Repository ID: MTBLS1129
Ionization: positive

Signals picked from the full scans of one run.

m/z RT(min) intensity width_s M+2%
623.717 4.16 9.2e4 3 21
623.063 4.16 6.9e4 2 -
622.897 4.16 5.2e4 2 -
745.057 4.16 4.6e4 2 -
744.857 4.16 4.4e4 2 -
631.065 4.17 8.4e4 2 -
630.893 4.17 5.3e4 2 -
630.572 4.17 4.8e4 2 -
631.717 4.17 4.6e4 2 -
631.394 4.17 4.4e4 2 -
638.398 4.17 6.9e4 2 -
637.743 4.17 5.9e4 2 -
637.571 4.17 5.8e4 2 -
639.222 4.17 5.6e4 2 -
645.074 4.17 4.7e4 2 -
638.232 4.18 5.6e4 2 -
646.561 4.18 4.2e4 2 -
653.071 4.18 4.9e4 2 -
246.244 4.27 1.3e5 2 -
435.167 4.28 1.8e5 3 48
187.127 4.28 1.6e5 2 4
261.110 4.40 1.1e5 3 -
214.920 4.51 1.0e6 1 -
84.960 4.51 9.3e5 1 -
344.880 4.51 1.8e5 2 -
232.930 4.51 8.8e4 1 -
158.154 4.66 1.1e5 3 -
225.195 4.72 6.6e4 3 -
309.132 4.86 6.1e4 2 -
274.273 4.90 4.0e5 3 -
230.246 4.92 5.2e4 2 -
290.270 4.95 9.4e4 2 2
616.177 4.97 9.1e5 3 5
214.919 5.01 9.9e5 1 -
84.960 5.01 8.4e5 1 -
232.930 5.01 8.5e4 1 -
200.238 5.06 1.2e5 3 -
215.158 5.11 5.8e4 2 -
491.231 5.11 7.5e4 2 54
242.285 5.12 2.2e5 2 -
280.263 5.32 1.4e5 2 -
387.322 5.33 5.2e4 3 3
459.245 5.45 8.0e5 3 2
475.221 5.45 1.6e5 3 7
413.337 5.48 6.7e4 3 3
214.920 5.51 9.4e5 1 -
84.960 5.51 8.3e5 1 -
279.097 5.51 4.9e4 2 -
214.089 5.52 5.0e4 124 -
125.987 5.52 1.8e5 90 -
354.284 5.62 9.9e4 3 2
359.239 5.62 8.0e4 3 3
337.105 5.62 1.8e5 3 2
468.310 5.63 3.9e5 3 2
253.633 5.63 6.6e4 3 -
104.106 5.63 6.0e4 3 -
228.270 5.68 4.4e4 3 -
494.322 5.69 7.9e4 3 4
282.281 5.72 1.3e6 3 -
300.291 5.72 1.1e5 3 2
322.270 5.72 5.1e4 3 2
284.292 5.72 4.9e4 3 -
289.143 5.74 1.2e5 3 1
452.278 5.78 1.6e5 3 2
494.326 5.80 2.1e6 3 2
266.641 5.80 2.8e5 2 -
516.307 5.80 2.1e5 3 4
494.549 5.80 8.4e4 3 -
578.275 5.80 4.9e4 3 6
372.309 5.81 7.4e4 2 -
267.139 5.81 6.6e4 3 -
299.220 5.84 1.9e5 3 2
302.305 5.87 1.7e5 3 -
520.341 5.91 2.2e5 3 3
279.647 5.91 4.7e4 3 -
544.337 5.92 5.9e4 3 4
482.326 5.96 1.9e5 3 3
568.340 5.99 1.0e5 4 4
478.294 5.99 2.5e5 3 3
502.294 6.00 1.1e5 3 -
84.960 6.01 8.3e5 1 -
520.341 6.02 3.1e6 3 4
542.319 6.02 8.4e5 3 -
279.650 6.02 6.1e5 2 -
544.341 6.02 5.0e5 3 2
520.573 6.02 1.7e5 3 -
604.293 6.02 9.8e4 3 6
566.322 6.02 7.3e4 3 -
291.646 6.02 6.9e4 3 -
539.315 6.02 6.3e4 3 -
520.754 6.02 6.3e4 3 -
271.660 6.02 5.2e4 3 -
520.869 6.02 4.4e4 2 -
104.106 6.03 1.5e5 5 -
424.342 6.11 5.3e4 3 4
508.341 6.13 9.7e4 3 3
518.322 6.16 1.0e5 3 -
462.298 6.16 4.3e4 3 4
496.339 6.17 1.7e6 3 2
267.648 6.17 2.2e5 3 -
496.567 6.17 6.3e4 3 -
580.292 6.17 5.3e4 3 5
452.323 6.18 1.9e6 3 2
480.353 6.18 4.0e5 3 2
317.195 6.18 1.7e5 3 2
473.251 6.18 1.4e5 3 6
435.295 6.18 1.3e5 3 3
237.128 6.18 1.0e5 3 -
452.539 6.18 9.6e4 3 -
457.279 6.18 3.8e6 4 4
457.493 6.18 3.1e5 3 -
457.665 6.18 1.4e5 3 -
457.773 6.18 9.7e4 3 -
458.674 6.18 4.6e4 3 -
546.355 6.26 2.0e5 3 4
269.210 6.26 1.3e5 3 -
752.515 6.26 6.5e4 3 9
313.236 6.27 3.8e5 2 1
568.337 6.27 4.3e4 2 6
492.240 6.27 6.6e4 2 -
449.195 6.27 4.9e4 3 -
454.295 6.28 1.6e6 3 2
708.487 6.28 1.5e5 3 7
476.274 6.28 1.2e5 3 -
246.623 6.28 1.1e5 3 -
454.509 6.28 6.9e4 3 -
436.282 6.28 1.2e5 3 3
494.291 6.29 1.7e5 2 -
664.462 6.29 1.7e5 4 6
987.573 6.29 5.7e4 3 -
496.347 6.30 8.1e6 5 -
987.567 6.30 5.1e4 3 -
669.418 6.30 5.0e4 3 8
497.346 6.31 5.5e6 4 3
518.322 6.31 2.6e6 5 -
267.648 6.31 2.1e6 4 -
991.673 6.31 1.8e6 2 11
515.317 6.31 1.8e6 3 -
496.567 6.31 1.6e6 3 -
599.439 6.31 8.2e5 2 3
762.981 6.31 5.6e5 2 -
496.854 6.31 5.3e5 3 -
478.330 6.31 3.3e5 3 -
497.858 6.31 3.3e5 3 -
497.749 6.31 2.8e5 3 -
497.963 6.31 2.6e5 3 -
507.326 6.31 1.8e5 3 -
459.249 6.31 1.1e5 5 3
518.555 6.31 9.9e4 5 -
496.969 6.31 8.5e4 3 -
276.654 6.31 7.7e4 3 -
991.989 6.31 7.0e4 2 9
515.545 6.31 6.8e4 3 -
499.206 6.31 6.7e4 3 -
184.074 6.31 6.4e4 4 -
754.988 6.31 6.3e4 3 -
524.298 6.31 5.8e4 3 -
280.170 6.31 5.4e4 3 -
498.109 6.32 1.0e5 3 -
526.301 6.32 6.9e4 4 -
356.529 6.32 5.8e4 3 -
625.394 6.32 5.6e4 4 6
580.292 6.32 2.8e5 5 -
534.292 6.32 1.8e5 4 7
620.435 6.33 2.2e5 5 5
480.310 6.33 6.5e4 4 -
520.327 6.33 5.1e4 5 -
576.409 6.34 3.6e5 3 4
577.412 6.34 8.6e4 4 -
581.366 6.34 7.1e4 3 5
309.625 6.34 5.3e4 6 -
528.320 6.34 5.0e4 3 -
522.355 6.35 7.1e5 3 -
532.386 6.35 4.2e5 3 -
544.337 6.35 1.2e5 2 -
537.341 6.35 9.5e4 3 -
280.657 6.35 8.1e4 3 -
400.344 6.36 6.7e5 3 4
104.106 6.36 1.3e5 9 -
332.332 6.36 6.1e4 3 2
399.251 6.36 7.5e4 3 -
488.357 6.37 3.0e5 3 3
493.312 6.37 1.7e5 3 3
421.233 6.37 1.1e5 3 3
449.289 6.38 1.8e5 3 3
444.332 6.38 1.5e5 3 3
405.261 6.38 1.8e5 3 2
361.235 6.38 1.1e5 3 -
125.987 6.39 9.8e4 5 -
518.257 6.43 1.1e5 3 -
502.292 6.44 2.5e5 3 -
259.634 6.44 1.6e5 3 -
475.212 6.44 1.3e5 3 -
480.310 6.44 2.9e6 3 2
462.298 6.44 1.7e5 3 2
339.291 6.44 1.5e5 4 2
480.531 6.44 1.4e5 3 -
480.705 6.44 4.9e4 3 -
520.308 6.45 2.1e5 3 -
544.576 6.45 8.1e4 6 -
